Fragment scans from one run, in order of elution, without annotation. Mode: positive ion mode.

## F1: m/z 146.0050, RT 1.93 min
70.9582|36
72.9307|23
86.0040|19
86.9925|30
88.9698|18
95.0084|100
95.9978|21
99.0029|20
104.0157|44
108.9593|32
116.9803|17
134.9172|38
135.9223|36
137.9429|18

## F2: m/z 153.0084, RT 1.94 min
78.9964|43
79.0201|10
97.0069|100
101.0119|11
104.9949|21
108.9901|12
109.0112|20
110.0186|16
118.0171|41
122.9678|16
123.0099|23
138.9998|21
140.9786|29
141.0170|51

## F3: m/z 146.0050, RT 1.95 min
70.9562|39
86.0056|40
86.9910|55
88.9674|19
90.9475|100
95.0103|59
95.9968|36
108.9567|26
116.9094|82
118.9047|27
127.9675|20
134.9206|32
135.9184|30
136.9169|37

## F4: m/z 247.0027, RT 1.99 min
125.0015|23
140.9965|21
143.0106|58
143.9833|25
153.8935|30
159.0063|100
160.0115|9
168.9156|23
168.9898|44
171.9051|54
186.9266|59
187.0009|71
188.0020|10
189.9134|18

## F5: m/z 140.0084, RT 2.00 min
76.9627|18
78.9951|31
80.9935|12
88.9897|13
97.0070|100
99.0025|53
101.9922|19
106.9529|13
108.9698|20
108.9990|19
124.9651|23
125.0034|11
127.9669|9
129.9666|9

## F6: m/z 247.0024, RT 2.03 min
90.9025|21
109.9780|11
125.0015|28
140.9956|24
143.0127|57
143.9815|33
153.8947|42
159.0065|100
168.9171|30
168.9940|33
171.9042|48
186.9288|78
187.0019|66
189.9131|14

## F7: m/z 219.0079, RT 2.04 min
80.9939|8
87.9971|5
97.0068|14
99.0013|6
122.9863|12
125.9724|7
134.9533|7
140.9948|21
143.9305|10
143.9823|33
152.9925|6
158.9522|7
159.0061|100
200.9982|8

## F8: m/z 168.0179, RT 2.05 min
78.0131|25
87.0208|10
91.9856|21
92.9922|13
100.0017|49
100.1155|9
101.0035|16
101.9973|91
108.0158|100
109.0065|57
111.0038|28
112.0124|10
138.0178|59
152.0010|18

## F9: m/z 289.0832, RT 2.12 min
89.0081|11
98.9749|40
107.0507|100
110.9717|11
116.9863|45
133.0199|12
134.9944|25
146.9965|15
158.9953|25
163.0527|17
193.0213|11
193.0626|68
194.0456|11
250.0793|23

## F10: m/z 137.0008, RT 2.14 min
76.9941|5
77.9863|14
79.0192|7
80.0130|5
86.0030|28
86.9925|100
87.9997|6
95.0093|80
95.0762|5
95.9978|87
97.0064|9
99.9861|5
104.0144|53
116.0063|9

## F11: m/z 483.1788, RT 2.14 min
79.0192|3
105.0481|1
107.0849|2
135.0886|2
136.0836|2
161.9983|2
211.1118|2
271.0214|1
286.1136|2
297.1273|2
352.1433|1
423.2548|13
425.2643|3
483.1854|100

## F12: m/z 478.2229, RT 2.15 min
85.0274|47
107.0489|100
122.0313|15
133.0515|18
137.0593|17
145.0479|23
149.0575|15
149.0955|63
165.0537|13
173.0576|19
177.0213|12
191.1058|12
275.1290|13
409.0764|11

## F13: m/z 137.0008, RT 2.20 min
77.9875|26
86.0038|60
86.9934|95
87.9266|7
87.9929|7
95.0088|100
95.9980|69
97.0031|13
97.8871|6
99.0037|13
104.0141|62
108.0122|11
116.0048|28
125.0131|10

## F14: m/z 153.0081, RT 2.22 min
78.9956|13
88.9923|14
90.9741|11
97.0069|100
101.0147|21
104.9937|26
108.9912|25
118.0169|34
118.9839|8
123.0081|20
132.0111|13
141.0110|12
141.9882|11
142.9930|12

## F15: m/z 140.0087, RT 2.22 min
78.9916|11
80.9937|18
88.9904|23
97.0060|100
98.0004|8
99.0019|61
105.9578|13
108.9553|12
108.9902|30
110.0075|24
117.0168|11
119.0176|10
124.9654|27
125.0006|9

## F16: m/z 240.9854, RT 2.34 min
79.0209|6
82.0681|10
84.9584|100
120.9829|7
134.9805|13
150.0322|5
152.9948|11
157.0042|8
162.9747|42
163.0390|5
172.9995|6
175.9959|6
180.9852|60
209.0481|7

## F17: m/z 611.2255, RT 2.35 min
85.0279|33
99.0803|29
127.0385|19
145.1234|23
171.0438|92
199.0379|47
217.0490|80
219.0687|60
231.0649|100
237.0879|27
243.0638|27
255.1012|44
269.1171|34
287.1313|26

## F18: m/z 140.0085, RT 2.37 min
78.9962|51
80.9909|12
88.9913|12
97.0070|100
99.0017|42
100.9923|5
109.0139|8
110.0088|9
110.9839|7
115.0180|6
118.9914|7
122.9715|5
124.9632|22
126.9801|8

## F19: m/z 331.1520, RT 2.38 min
131.0506|27
137.0584|100
149.0585|35
151.0763|69
158.9551|26
161.0612|24
174.0732|27
189.0914|24
210.0668|49
221.0952|27
227.1067|47
253.0809|26
253.1169|73
285.1095|50

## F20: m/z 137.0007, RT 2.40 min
77.9859|21
86.0044|20
86.9921|78
87.9082|5
87.9278|8
87.9972|6
95.0087|100
95.9807|11
95.9986|70
96.9988|11
104.0140|54
104.9998|5
116.0058|10
125.0104|6

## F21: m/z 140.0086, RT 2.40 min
78.9963|38
80.9905|50
88.9948|20
90.9862|23
94.9713|13
97.0096|100
98.9736|13
99.0044|73
101.9928|13
110.0099|11
117.0136|31
122.9701|13
123.9792|13
124.9625|30

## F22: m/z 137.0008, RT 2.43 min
76.9989|8
77.9863|21
78.9891|3
79.0190|6
86.0019|24
86.9925|100
95.0091|92
95.0898|4
95.9983|99
98.9217|4
99.0045|9
104.0152|50
116.0038|22
125.0098|13

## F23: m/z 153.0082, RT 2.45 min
78.9932|13
79.0217|18
88.9620|8
88.9894|10
97.0073|100
101.0117|10
104.9959|13
108.9874|9
110.0184|8
115.0176|11
118.0189|24
123.0068|33
132.0119|7
140.9777|34

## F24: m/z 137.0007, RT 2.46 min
77.9857|35
86.0030|22
86.9920|58
87.9871|6
95.0096|99
95.9987|100
96.9972|8
99.0036|12
102.9524|5
104.0137|41
107.0027|6
108.0128|11
116.0061|14
120.9635|5

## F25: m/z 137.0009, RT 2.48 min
76.9979|9
77.9869|24
86.0023|19
86.9916|67
87.9275|5
87.9984|5
95.0079|100
95.9979|58
97.0002|9
102.9493|4
104.0139|61
105.0028|4
106.9994|8
116.0038|11

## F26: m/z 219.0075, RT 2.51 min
90.9396|4
90.9798|4
91.0512|4
99.0038|5
140.9967|10
143.9850|32
152.9663|4
153.9240|4
158.9558|21
159.0061|100
163.9906|5
203.9829|6
212.9853|3
219.0091|4

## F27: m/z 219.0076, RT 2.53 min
88.9913|3
97.0103|4
99.0032|11
116.0089|5
117.0135|4
120.0927|4
132.0888|4
140.9941|10
143.9817|38
144.9818|7
158.9530|19
159.0061|100
200.9998|5
219.0107|12

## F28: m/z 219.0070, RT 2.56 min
97.0004|9
97.9910|8
99.0033|11
122.9857|8
131.0828|7
141.0022|9
143.9282|20
143.9846|50
145.9791|7
158.9554|16
159.0062|100
160.9997|12
201.9882|8
219.0102|7

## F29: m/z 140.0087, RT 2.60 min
78.9946|17
79.0209|16
80.0174|8
80.9942|7
91.9784|8
95.9666|8
96.0071|8
97.0057|100
99.0023|44
100.9968|7
117.0128|11
119.0150|16
124.9635|13
125.0247|7

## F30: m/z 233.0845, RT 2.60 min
74.9304|27
105.0699|19
119.0852|44
134.9793|100
143.0861|25
145.0998|28
152.9887|48
153.0413|19
157.1024|30
170.9971|34
172.1312|16
187.1487|33
203.0893|17
212.9881|20

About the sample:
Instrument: Maxis II HD Bruker q-TOF
Run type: standard
Data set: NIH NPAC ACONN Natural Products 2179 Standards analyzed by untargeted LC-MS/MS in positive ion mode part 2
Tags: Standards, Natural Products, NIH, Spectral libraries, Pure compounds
